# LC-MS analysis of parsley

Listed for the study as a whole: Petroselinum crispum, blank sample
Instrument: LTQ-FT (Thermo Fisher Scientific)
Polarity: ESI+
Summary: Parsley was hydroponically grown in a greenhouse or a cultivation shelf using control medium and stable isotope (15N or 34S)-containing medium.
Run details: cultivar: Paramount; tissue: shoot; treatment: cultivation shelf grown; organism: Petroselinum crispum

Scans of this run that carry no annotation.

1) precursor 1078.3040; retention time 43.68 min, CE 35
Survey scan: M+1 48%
++++ [over 50%]: [698.5050, 738.3512, 792.6884, 930.2693, 947.2581, 994.1912, 1029.4083, 1035.5446, 1064.0289]
+++ [20 to 50%]: [403.1031, 697.0856, 723.8074, 978.9375, 1034.3529]

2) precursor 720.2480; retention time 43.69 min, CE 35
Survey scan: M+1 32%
++++ [over 50%]: [270.1567, 420.2677]
+++ [20 to 50%]: [288.1940, 570.2899, 588.2996]
++ [5 to 20%]: [271.1619, 301.1105, 384.2427, 402.2527, 409.2109, 421.2697, 487.2232, 571.2743, 589.3694]

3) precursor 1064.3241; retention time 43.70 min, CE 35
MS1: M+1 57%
++++ [over 50%]: [1045.4031]
+++ [20 to 50%]: [402.4674, 545.1810, 588.3528, 646.7767, 686.5403, 884.3215, 902.3665, 936.3741, 974.7795, 988.7422, 992.2025]
++ [5 to 20%]: [833.4495, 1019.3927]

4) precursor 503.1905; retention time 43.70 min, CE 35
++++ [over 50%]: [413.1543, 459.3510, 484.2297, 485.2754]
+++ [20 to 50%]: [323.3225, 340.1566, 341.1495, 455.0789, 457.2227, 467.0788]
++ [5 to 20%]: [237.2525, 350.9912, 414.4503, 424.9717]

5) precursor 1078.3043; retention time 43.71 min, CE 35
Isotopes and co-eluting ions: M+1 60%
++++ [over 50%]: [698.4371, 1035.4515]
+++ [20 to 50%]: [564.7350, 626.6198, 1017.8733]
++ [5 to 20%]: [566.2249, 648.2609, 843.8511, 879.5365, 891.7646, 946.3318, 947.8324, 1020.4194, 1061.4717]

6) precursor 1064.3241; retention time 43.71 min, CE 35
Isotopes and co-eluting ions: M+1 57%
++++ [over 50%]: [885.0582, 941.6316, 956.3948, 995.2849]
+++ [20 to 50%]: [619.5223, 781.3052, 835.9672, 908.6737, 925.1875, 1014.5272, 1029.7363, 1033.3572, 1035.0227, 1047.6970]

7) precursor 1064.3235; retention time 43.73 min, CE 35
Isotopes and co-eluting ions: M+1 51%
++++ [over 50%]: [741.4504, 788.3811, 976.4816, 1046.2385]
+++ [20 to 50%]: [664.3461, 724.5186, 738.2502, 782.2361, 816.3795, 883.5068, 1004.1517, 1031.7012, 1045.5345, 1049.0928]

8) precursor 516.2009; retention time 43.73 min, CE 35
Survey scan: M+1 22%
++++ [over 50%]: [387.1833]
++ [5 to 20%]: [441.2501]

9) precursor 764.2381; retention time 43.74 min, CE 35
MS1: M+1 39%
++++ [over 50%]: [632.3980]
+++ [20 to 50%]: [332.2645]
++ [5 to 20%]: [296.2419, 301.0127, 314.2231, 410.3076, 464.3318, 614.3924]
+ [up to 5%]: [428.1673, 446.2678]

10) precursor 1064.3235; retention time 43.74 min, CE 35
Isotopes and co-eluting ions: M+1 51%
++++ [over 50%]: [1045.2081]
+++ [20 to 50%]: [354.9632, 591.4774, 764.4509, 865.4031, 891.9877, 983.4475, 992.2007, 1021.6438, 1029.5768]
++ [5 to 20%]: [874.3473, 897.4320, 929.2836, 1020.2482]

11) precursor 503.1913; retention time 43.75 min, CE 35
++++ [over 50%]: [459.3300, 484.5053, 485.4326]
+++ [20 to 50%]: [289.1201, 311.2096, 323.0773, 341.2494, 379.1654, 413.2342, 457.2030, 467.3498, 475.2275, 494.4398]
++ [5 to 20%]: [473.2927]

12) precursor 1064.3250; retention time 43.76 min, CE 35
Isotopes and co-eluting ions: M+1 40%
++++ [over 50%]: [1045.5432, 1046.4861]
+++ [20 to 50%]: [576.9901, 675.8981, 770.7123, 901.1597, 906.1764, 927.0040, 957.4054, 1020.7314]
++ [5 to 20%]: [691.2045, 889.4269, 944.3672, 1019.6272]

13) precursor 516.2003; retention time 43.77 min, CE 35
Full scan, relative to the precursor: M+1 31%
++++ [over 50%]: [387.2139]
++ [5 to 20%]: [370.2156, 441.2894]

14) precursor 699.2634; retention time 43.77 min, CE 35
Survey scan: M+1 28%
++++ [over 50%]: [523.2751, 680.4445]
+++ [20 to 50%]: [338.9326, 459.3522, 575.4600, 629.1730, 641.6654, 655.4733, 662.3682, 682.0746]
++ [5 to 20%]: [392.4268, 464.2252, 476.2086, 601.9081]

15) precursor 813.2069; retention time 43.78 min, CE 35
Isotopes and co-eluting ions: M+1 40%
++++ [over 50%]: [663.1904, 795.2597]
+++ [20 to 50%]: [271.2039, 519.1270, 651.0771, 681.1400, 794.5452]
++ [5 to 20%]: [777.1244]
+ [up to 5%]: [403.1602, 632.7097, 645.1069, 759.2192, 775.1476, 776.3156]

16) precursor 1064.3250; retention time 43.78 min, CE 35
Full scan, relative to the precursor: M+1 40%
++++ [over 50%]: [595.2440, 600.5459, 826.7546, 900.3896, 969.1030, 996.3572, 1047.0671]
+++ [20 to 50%]: [354.2035, 503.1749, 527.4543, 717.3964, 1017.0934, 1020.3422, 1021.5072]

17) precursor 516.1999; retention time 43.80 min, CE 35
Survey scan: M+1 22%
++++ [over 50%]: [387.2635]
++ [5 to 20%]: [370.1304, 441.3110]

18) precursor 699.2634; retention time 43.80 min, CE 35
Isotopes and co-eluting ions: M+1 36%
++++ [over 50%]: [655.3564, 680.5664]
+++ [20 to 50%]: [394.6873, 523.4169, 548.5672, 624.3386, 670.2958, 681.5408]
++ [5 to 20%]: [407.3011, 434.2925, 522.4644, 589.9890, 650.2190, 666.0363]

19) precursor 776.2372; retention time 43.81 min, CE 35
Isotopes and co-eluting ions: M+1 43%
++++ [over 50%]: [558.4041, 690.4243, 732.3146]
+++ [20 to 50%]: [270.1536, 506.2350, 758.3320]
++ [5 to 20%]: [288.1669, 462.3385, 488.2947, 540.3644]
+ [up to 5%]: [271.1512]

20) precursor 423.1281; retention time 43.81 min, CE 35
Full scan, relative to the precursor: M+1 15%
++++ [over 50%]: [261.0769]

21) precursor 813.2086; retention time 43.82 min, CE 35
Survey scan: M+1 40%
++++ [over 50%]: [795.1646]
+++ [20 to 50%]: [271.0601, 519.1848, 663.1900, 681.1420]
++ [5 to 20%]: [645.2482, 650.6376, 651.2974, 777.3209]
+ [up to 5%]: [313.3021, 403.1042, 776.6630]

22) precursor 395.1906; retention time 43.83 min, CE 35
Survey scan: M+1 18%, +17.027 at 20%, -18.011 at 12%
++++ [over 50%]: [376.9857]
++ [5 to 20%]: [231.0963, 351.2061, 359.1383]
+ [up to 5%]: [249.0080, 378.0489, 386.4707]

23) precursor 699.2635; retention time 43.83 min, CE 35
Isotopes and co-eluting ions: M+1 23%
++++ [over 50%]: [611.6111, 680.8108, 681.5025]
+++ [20 to 50%]: [497.5209, 523.4154, 613.3986, 652.8080]
++ [5 to 20%]: [205.0136, 475.7082, 496.5507, 549.2171, 568.1064, 632.4371, 667.3647]

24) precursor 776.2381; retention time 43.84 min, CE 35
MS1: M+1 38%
++++ [over 50%]: [690.3741, 732.3450]
+++ [20 to 50%]: [558.2604, 758.2731]
++ [5 to 20%]: [270.1601, 288.2397, 462.3461, 506.3987, 540.2569]

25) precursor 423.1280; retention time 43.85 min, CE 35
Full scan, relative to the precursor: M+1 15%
++++ [over 50%]: [261.0511]

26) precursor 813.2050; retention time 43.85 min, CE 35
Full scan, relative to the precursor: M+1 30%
++++ [over 50%]: [663.2513, 795.2910]
+++ [20 to 50%]: [271.0902, 519.1760, 681.1315]
++ [5 to 20%]: [627.2863, 645.1380, 650.5855, 651.1995, 777.3882, 794.4337]

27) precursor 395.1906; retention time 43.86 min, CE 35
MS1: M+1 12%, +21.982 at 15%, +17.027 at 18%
++++ [over 50%]: [377.1726]
++ [5 to 20%]: [231.0574, 249.0024, 350.3340, 359.0262, 376.4564]
+ [up to 5%]: [340.9864]

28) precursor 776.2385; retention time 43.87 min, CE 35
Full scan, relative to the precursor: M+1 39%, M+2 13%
++++ [over 50%]: [690.4293, 732.3287]
+++ [20 to 50%]: [506.2426, 558.3020, 758.3539]
++ [5 to 20%]: [270.1316, 288.2245, 462.3079, 540.3260, 757.5677]

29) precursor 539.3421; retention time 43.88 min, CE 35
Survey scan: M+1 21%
++++ [over 50%]: [377.3014, 521.2100]
+++ [20 to 50%]: [323.2631, 341.1115, 359.1931]
++ [5 to 20%]: [291.0486, 311.2743, 423.4151, 449.4694, 457.3763, 493.2189, 495.1288, 503.4062, 529.9883]

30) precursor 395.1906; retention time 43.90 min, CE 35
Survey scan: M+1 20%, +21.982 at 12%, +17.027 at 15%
++++ [over 50%]: [377.0807]
++ [5 to 20%]: [231.1267, 233.0382, 248.8782, 291.1288, 335.1346, 349.2046, 351.1344, 358.3974, 359.1432, 376.2268, 385.9249]
+ [up to 5%]: [186.9064, 313.9712]

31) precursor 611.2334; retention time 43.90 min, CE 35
++++ [over 50%]: [317.1506]
+++ [20 to 50%]: [479.0764]

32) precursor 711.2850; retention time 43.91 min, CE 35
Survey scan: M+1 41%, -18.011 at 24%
++++ [over 50%]: [692.2424, 693.3695]
+++ [20 to 50%]: [565.0970, 597.1192, 661.1544, 675.2811]
++ [5 to 20%]: [271.0980, 288.9736, 373.7200, 594.4896, 636.2518, 638.2566, 649.5480, 657.0881]

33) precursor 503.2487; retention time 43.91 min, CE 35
++++ [over 50%]: [485.1868]
+++ [20 to 50%]: [323.3173, 341.1197, 413.1811, 457.1657, 459.2528]
++ [5 to 20%]: [170.0130, 258.9678, 310.1652, 311.2919, 335.3926, 371.2100, 475.0310, 486.1413]

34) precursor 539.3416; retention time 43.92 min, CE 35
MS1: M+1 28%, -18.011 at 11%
++++ [over 50%]: [377.2322, 521.4329]
+++ [20 to 50%]: [291.1999, 341.1828, 359.2896, 474.5761, 493.3853, 495.3406, 503.2188, 508.9825, 520.7021]
++ [5 to 20%]: [305.3585, 452.0245, 522.5712]

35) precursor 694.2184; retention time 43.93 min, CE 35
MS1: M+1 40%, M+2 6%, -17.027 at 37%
++++ [over 50%]: [675.2624]
+++ [20 to 50%]: [461.1035, 661.2624, 676.3970]
++ [5 to 20%]: [301.1666, 302.0865, 303.1700, 339.1353, 392.9512, 443.1666, 478.8853, 643.3098, 647.3337, 657.2498]

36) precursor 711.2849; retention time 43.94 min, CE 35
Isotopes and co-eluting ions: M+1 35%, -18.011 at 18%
++++ [over 50%]: [692.3596, 693.4253]
+++ [20 to 50%]: [271.1555, 561.3156, 565.1521, 622.1768, 672.8287, 675.3021, 679.1556]
++ [5 to 20%]: [377.2463, 401.1263, 535.2470, 628.9453, 650.9680]

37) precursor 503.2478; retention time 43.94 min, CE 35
++++ [over 50%]: [458.9133, 485.3188]
+++ [20 to 50%]: [323.2635, 341.1870, 371.1912, 471.4439, 484.5099, 486.4601]
++ [5 to 20%]: [259.0759, 309.0732, 340.1036, 413.2392, 442.7618, 473.3277]

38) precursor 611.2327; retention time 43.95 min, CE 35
++++ [over 50%]: [317.1879]
+++ [20 to 50%]: [479.1633]

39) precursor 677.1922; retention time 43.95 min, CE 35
++++ [over 50%]: [653.9829, 658.3738, 659.3717]
+++ [20 to 50%]: [501.4326, 514.3959, 601.9874, 627.5459, 639.6229, 642.9754, 644.3029, 650.0685]
++ [5 to 20%]: [591.3976, 616.5688, 626.4896]

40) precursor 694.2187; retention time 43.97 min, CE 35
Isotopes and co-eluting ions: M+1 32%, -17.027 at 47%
++++ [over 50%]: [461.0748, 675.3085]
+++ [20 to 50%]: [443.0247, 479.0196, 643.5136, 657.3300, 661.3596, 676.2833]
++ [5 to 20%]: [231.0388, 289.1414, 339.0847, 357.1010, 392.9982, 425.2170]

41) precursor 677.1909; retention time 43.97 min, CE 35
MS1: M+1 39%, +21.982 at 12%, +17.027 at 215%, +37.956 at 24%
++++ [over 50%]: [633.2723, 645.4165, 658.3472, 659.3500]
+++ [20 to 50%]: [501.1038, 514.4525, 569.1867, 644.3904, 649.4869, 654.1397]
++ [5 to 20%]: [543.3295, 591.7036, 603.2148, 648.4793]

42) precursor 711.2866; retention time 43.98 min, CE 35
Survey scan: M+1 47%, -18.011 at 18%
++++ [over 50%]: [692.3515]
+++ [20 to 50%]: [271.1039, 343.2092, 529.8226, 597.3265, 648.2000, 661.0641, 693.4185]
++ [5 to 20%]: [305.2000, 369.4467, 417.2447, 447.3457, 565.3199, 636.2510]

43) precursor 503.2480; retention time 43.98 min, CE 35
++++ [over 50%]: [485.2902]
+++ [20 to 50%]: [323.1545, 459.3429]
++ [5 to 20%]: [162.9826, 259.2082, 311.3249, 341.1105, 371.3461, 415.3871, 421.1463, 427.4996, 443.2463, 467.3421, 494.3058]

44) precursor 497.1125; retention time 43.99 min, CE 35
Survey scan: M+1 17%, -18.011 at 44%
++++ [over 50%]: [478.2721, 479.2094]
+++ [20 to 50%]: [453.2766, 460.2551, 461.2656]
++ [5 to 20%]: [366.1556]
+ [up to 5%]: [411.3793, 487.8491]

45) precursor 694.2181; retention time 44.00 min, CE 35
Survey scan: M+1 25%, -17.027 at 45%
++++ [over 50%]: [443.1925, 461.2102, 478.9860, 675.3040]
+++ [20 to 50%]: [230.9844, 247.1409, 273.1081, 289.1406, 339.0402, 356.9770, 393.0897, 425.1531, 657.4012, 676.3317]

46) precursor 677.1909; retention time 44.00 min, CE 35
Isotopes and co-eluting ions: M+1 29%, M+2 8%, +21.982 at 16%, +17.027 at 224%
++++ [over 50%]: [644.2792, 658.4044, 659.4486]
+++ [20 to 50%]: [443.7846, 627.5461, 645.1199, 649.2870, 653.7211, 655.6303, 666.2314]
++ [5 to 20%]: [515.3571, 626.3891, 633.3276, 654.5190]

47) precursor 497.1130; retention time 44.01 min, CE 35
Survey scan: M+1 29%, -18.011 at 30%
++++ [over 50%]: [478.2981, 479.2706]
+++ [20 to 50%]: [453.1700, 460.2769, 461.3343]
++ [5 to 20%]: [366.2144]
+ [up to 5%]: [451.1643]

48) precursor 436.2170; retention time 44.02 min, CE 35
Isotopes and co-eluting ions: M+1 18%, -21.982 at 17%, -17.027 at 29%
++++ [over 50%]: [248.8503, 347.1156, 383.1239, 401.1383, 418.4625]
+++ [20 to 50%]: [135.1235, 230.9016, 365.0990, 417.2617]
++ [5 to 20%]: [153.1106, 261.3263, 273.1149, 321.1468, 391.1771]

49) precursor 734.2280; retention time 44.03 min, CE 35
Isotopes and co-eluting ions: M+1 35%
++++ [over 50%]: [651.1898, 690.2923]
++ [5 to 20%]: [420.2558, 716.3239]

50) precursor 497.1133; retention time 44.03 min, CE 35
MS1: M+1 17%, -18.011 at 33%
++++ [over 50%]: [478.3304, 479.2497]
+++ [20 to 50%]: [453.3325, 460.3075]
++ [5 to 20%]: [461.3608]

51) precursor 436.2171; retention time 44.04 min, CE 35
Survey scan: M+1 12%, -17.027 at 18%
++++ [over 50%]: [248.9317, 347.1989, 383.2400, 401.2621, 418.4615]
+++ [20 to 50%]: [135.0952, 230.9683, 365.2205, 417.2555]
++ [5 to 20%]: [153.0429, 261.1682, 273.2287, 321.2160, 426.4730]

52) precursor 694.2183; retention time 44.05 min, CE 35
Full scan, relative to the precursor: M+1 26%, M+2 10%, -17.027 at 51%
++++ [over 50%]: [443.0668, 461.0383, 479.0105]
+++ [20 to 50%]: [230.9104, 247.1122, 289.1130, 339.0232, 393.0461, 425.0206, 444.0320, 462.1943, 676.2868]
++ [5 to 20%]: [212.9341, 357.0518]

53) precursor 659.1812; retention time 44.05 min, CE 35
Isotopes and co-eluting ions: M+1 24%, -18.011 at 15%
++++ [over 50%]: [640.6800, 641.6519]
+++ [20 to 50%]: [527.4698, 615.2717, 622.6434, 623.7392, 626.3536]
++ [5 to 20%]: [338.9540, 363.2461, 466.3580, 497.3799, 571.3886, 578.5281, 631.6021]

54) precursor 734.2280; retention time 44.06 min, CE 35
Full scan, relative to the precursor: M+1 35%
++++ [over 50%]: [651.1840, 690.2977]
++ [5 to 20%]: [420.2457]
+ [up to 5%]: [716.3140]

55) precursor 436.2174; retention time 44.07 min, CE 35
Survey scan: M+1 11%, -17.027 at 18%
++++ [over 50%]: [249.0952, 383.1200, 401.0504]
+++ [20 to 50%]: [135.0021, 230.9284, 347.1386, 365.0893, 417.3007, 418.2917]
++ [5 to 20%]: [153.1278, 321.1344, 391.0465, 419.1187, 426.4717]

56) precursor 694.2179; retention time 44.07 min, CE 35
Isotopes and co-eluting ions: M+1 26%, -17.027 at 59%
++++ [over 50%]: [461.0363, 478.9952]
+++ [20 to 50%]: [247.0827, 289.0872, 339.0042, 393.1305, 425.0115, 443.0180]
++ [5 to 20%]: [212.9346, 231.0031, 273.0839, 356.9299, 462.1309, 676.3625]

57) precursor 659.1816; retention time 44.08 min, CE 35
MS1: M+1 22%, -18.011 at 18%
++++ [over 50%]: [640.4367]
+++ [20 to 50%]: [527.5976, 586.7933, 622.6420, 641.3771]
++ [5 to 20%]: [435.0273, 438.6566, 479.2038, 482.5029, 553.6008, 597.3333, 605.5103, 614.7213, 627.6679]

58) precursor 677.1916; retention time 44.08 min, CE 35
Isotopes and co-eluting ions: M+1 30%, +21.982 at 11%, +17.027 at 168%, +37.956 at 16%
++++ [over 50%]: [645.3154, 659.4874, 660.4353]
+++ [20 to 50%]: [539.5931, 633.6540, 647.5588]
++ [5 to 20%]: [351.2797, 494.7097, 532.6459, 591.3654, 599.4156, 627.1832, 631.5457, 646.0955]

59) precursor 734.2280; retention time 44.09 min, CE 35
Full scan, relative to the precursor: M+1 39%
++++ [over 50%]: [651.2166, 690.2982]
++ [5 to 20%]: [420.2790, 716.1738]

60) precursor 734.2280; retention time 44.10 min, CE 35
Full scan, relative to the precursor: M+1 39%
++++ [over 50%]: [651.2401, 690.3079]
+++ [20 to 50%]: [691.3630]
++ [5 to 20%]: [652.1730, 716.2582]
+ [up to 5%]: [420.2565]
